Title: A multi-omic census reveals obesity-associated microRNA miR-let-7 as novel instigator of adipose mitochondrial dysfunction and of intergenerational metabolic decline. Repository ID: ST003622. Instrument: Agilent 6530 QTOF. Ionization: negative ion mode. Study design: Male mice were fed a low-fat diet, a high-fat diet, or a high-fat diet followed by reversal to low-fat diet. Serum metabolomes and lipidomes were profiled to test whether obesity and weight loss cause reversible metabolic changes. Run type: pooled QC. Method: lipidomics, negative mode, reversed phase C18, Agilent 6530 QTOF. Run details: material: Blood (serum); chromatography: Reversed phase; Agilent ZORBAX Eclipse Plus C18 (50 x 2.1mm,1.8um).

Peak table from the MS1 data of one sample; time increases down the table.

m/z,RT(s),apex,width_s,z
657.215,146,2.9e3,8,1
741.509,146,2.7e3,5,1
365.233,146,2.6e3,7,1
321.206,146,2.6e3,7,1
311.174,146,2.3e3,13,-
349.206,146,2.0e3,6,-
433.201,146,1.9e3,5,-
663.231,146,1.9e3,8,-
769.416,146,1.8e3,5,1
851.419,146,1.7e3,5,1
1174.218,146,1.6e3,7,1
821.223,146,1.5e3,9,-
733.199,146,1.2e3,7,-
553.201,146,1.1e3,7,-
629.312,146,2.4e3,9,1
217.122,146,2.2e3,4,-
523.262,146,1.9e3,5,1
739.219,146,1.9e3,7,1
179.054,146,1.6e3,5,-
325.208,146,1.4e3,3,-
711.322,146,1.2e3,3,1
393.259,146,1.1e3,8,-
395.242,147,1.6e3,8,-
234.979,147,1.4e3,14,-
466.539,147,1.2e3,5,-
533.293,147,1.1e3,7,1
640.404,147,1.1e3,8,-
823.513,147,1.1e3,7,-
577.320,147,3.0e3,7,1
391.260,147,2.7e3,7,-
240.977,147,1.2e3,16,-
146.971,147,1.1e3,5,-
441.242,148,1.5e3,4,-
283.034,148,1.1e3,12,-
499.358,148,1.1e3,18,-
601.281,148,2.3e3,9,1
482.156,148,1.2e3,9,-
576.213,148,1.1e3,3,-
500.223,149,2.0e3,3,-
352.215,149,1.1e3,12,-
655.420,150,2.4e3,6,1
253.037,150,1.2e3,6,-
146.975,150,1.1e3,4,-
464.315,150,1.1e3,7,-
447.219,150,1.1e3,4,-
431.171,151,1.2e3,4,-
197.964,151,2.8e3,49,-
218.933,152,1.4e3,2,-
325.191,153,1.2e3,5,-
159.978,154,3.2e3,19,-
225.009,154,1.9e3,3,-
155.006,154,1.6e3,6,-
209.005,154,1.3e3,13,-
307.228,154,1.2e3,3,-
216.936,155,1.6e3,18,-
218.935,155,1.2e3,10,-
448.177,155,1.2e3,14,-
269.246,155,1.7e3,16,-
444.331,155,1.2e3,6,-
422.149,156,1.6e3,7,-
588.334,156,1.1e3,3,-
282.250,157,1.3e3,3,-
549.321,157,1.1e3,4,-
423.149,157,1.7e3,47,-
155.002,157,1.5e3,2,-
323.221,158,2.5e3,6,1
225.005,158,2.1e3,31,-
381.232,158,1.3e3,22,-
405.223,158,1.3e3,3,-
233.029,159,1.9e3,19,-
195.083,159,1.5e3,5,-
171.100,159,1.3e3,9,-
305.216,160,2.1e3,47,-
422.144,160,1.6e3,7,-
752.515,160,1.6e3,6,1
468.322,160,1.4e3,6,-
417.227,160,1.4e3,5,-
671.270,161,2.1e3,4,1
633.035,161,1.2e3,14,-
397.228,161,1.9e3,49,1
138.021,161,1.7e3,23,-
155.005,161,1.7e3,3,-
325.186,161,1.3e3,51,-
234.978,161,1.3e3,52,-
253.034,161,1.1e3,18,-
423.150,162,1.8e3,15,-
146.971,162,1.3e3,15,-
375.180,162,1.2e3,11,-
709.020,163,1.1e3,19,-
283.264,163,2.7e3,77,-
734.503,163,2.1e3,5,1
155.002,163,1.5e3,7,-
335.035,163,1.2e3,29,-
181.071,163,1.2e3,14,-
240.976,163,1.1e3,27,-
778.527,164,1.9e3,5,1
239.090,164,1.4e3,4,-
146.976,164,1.4e3,6,-
475.216,165,1.4e3,6,-
523.365,165,1.2e3,3,-
441.249,165,1.5e3,26,-
915.529,165,1.3e3,4,-
771.251,165,1.2e3,9,-
347.220,166,2.8e3,7,1
765.234,166,1.5e3,8,-
319.231,166,1.4e3,19,-
511.227,166,1.2e3,8,-
689.247,166,2.2e3,7,-
903.453,166,2.0e3,5,-
602.230,166,1.7e3,6,1
579.219,166,1.4e3,6,-
283.037,166,1.2e3,10,-
555.255,166,1.2e3,6,-
1201.238,166,1.1e3,6,-
665.445,167,3.1e3,2,-
497.214,167,2.9e3,6,1
821.475,167,2.8e3,3,-
459.216,167,2.0e3,6,-
362.392,167,2.0e3,4,-
375.216,167,1.8e3,5,-
909.468,167,1.7e3,5,1
429.222,167,1.6e3,3,-
503.251,167,1.3e3,7,-
1047.680,167,1.3e3,4,1
683.231,167,3.1e3,7,1
793.461,167,2.9e3,5,1
459.213,167,2.5e3,4,1
883.676,167,2.4e3,4,1
740.444,167,2.0e3,4,1
965.681,167,1.9e3,4,1
657.441,167,1.9e3,4,1
608.251,167,1.8e3,6,-
620.367,167,1.8e3,5,-
1038.738,167,1.6e3,5,1
822.468,167,1.3e3,5,-
378.211,167,1.3e3,6,-
848.531,167,1.2e3,6,1
1013.677,167,1.2e3,5,1
1123.673,167,1.2e3,2,-
413.215,167,1.2e3,2,-
737.818,167,1.1e3,3,-
545.211,167,1.1e3,5,-
541.218,167,1.1e3,6,-
573.243,168,3.1e3,5,1
677.453,168,2.7e3,4,1
495.367,168,2.5e3,5,1
412.214,168,2.1e3,5,-
306.027,168,1.9e3,21,-
931.675,168,1.7e3,4,-
433.330,168,1.5e3,8,-
740.524,168,1.4e3,6,-
763.446,168,1.3e3,4,-
759.457,168,1.3e3,5,-
875.468,168,1.2e3,5,1
668.393,168,1.2e3,3,-
787.448,168,1.1e3,4,1
759.222,168,1.1e3,6,-
1200.236,168,1.9e3,6,-
469.258,168,1.6e3,6,-
543.225,168,1.5e3,6,-
666.429,168,1.3e3,7,-
900.527,168,1.2e3,6,-
907.671,168,1.2e3,3,1
769.462,169,3.0e3,4,1
386.325,169,2.4e3,5,-
735.461,169,2.0e3,3,-
521.228,169,1.6e3,5,-
631.245,169,1.5e3,6,-
692.413,169,1.4e3,7,-
655.244,169,1.3e3,6,-
851.466,169,1.3e3,5,1
644.362,169,1.1e3,4,-
388.214,169,2.7e3,6,-
461.225,169,1.9e3,5,-
401.216,169,1.7e3,5,-
195.086,169,1.3e3,4,-
690.423,169,1.1e3,4,-
371.221,170,1.3e3,4,-
277.193,171,1.8e3,6,-
729.461,171,1.2e3,8,-
388.030,171,1.1e3,9,-
479.373,172,2.5e3,6,1
475.213,172,1.5e3,18,-
431.237,172,1.4e3,4,-
157.122,172,1.3e3,10,-
493.337,173,2.7e3,5,1
160.975,173,1.2e3,3,-
353.201,173,2.3e3,4,-
445.324,173,1.5e3,5,-
358.996,173,1.5e3,24,-
283.035,173,1.4e3,2,-
422.150,173,1.4e3,8,-
636.424,174,1.4e3,7,-
538.996,174,1.1e3,5,-
284.270,174,1.1e3,4,-
421.158,175,3.1e3,6,-
171.136,175,1.1e3,15,-
158.938,175,1.7e3,9,-
709.021,175,1.2e3,9,-
101.005,176,1.9e3,10,-
